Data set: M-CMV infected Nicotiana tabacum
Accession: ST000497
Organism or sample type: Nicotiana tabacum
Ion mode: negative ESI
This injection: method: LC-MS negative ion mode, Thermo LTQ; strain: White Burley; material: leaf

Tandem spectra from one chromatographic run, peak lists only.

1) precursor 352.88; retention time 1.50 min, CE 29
190.98  32
309.05  999

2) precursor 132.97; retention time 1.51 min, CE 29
114.86  13
132.99  999

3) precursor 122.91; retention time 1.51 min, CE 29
58.75  24
59.74  45
77.74  68
92.12  4
94.06  19
94.86  4
101.91  23
103.83  45
104.90  70
106.02  10
122.82  999

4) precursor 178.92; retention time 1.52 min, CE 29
88.83  107
118.91  77
130.88  35
133.02  79
134.77  999
142.86  146
160.97  337

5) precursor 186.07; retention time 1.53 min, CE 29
88.81  119
90.77  277
91.77  130
92.86  271
115.85  115
116.97  121
121.23  73
121.92  219
122.87  138
123.80  624
124.88  791
140.96  382
144.80  98
145.97  150
146.91  357
147.98  539
149.04  145
166.01  294
166.99  999
168.07  805
169.00  93
186.18  159

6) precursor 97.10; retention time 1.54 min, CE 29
52.55  25
96.79  999

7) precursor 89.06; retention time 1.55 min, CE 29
75.92  1
88.74  999

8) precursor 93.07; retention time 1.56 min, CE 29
59.92  2
72.92  16
90.92  1
92.78  999

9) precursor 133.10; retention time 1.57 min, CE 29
114.96  19
132.85  999

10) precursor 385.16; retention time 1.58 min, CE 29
222.91  999

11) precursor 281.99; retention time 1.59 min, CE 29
132.94  32
149.87  999
150.92  36

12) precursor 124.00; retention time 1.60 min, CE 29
61.80  999
78.84  60
79.65  644
104.84  57
123.87  158
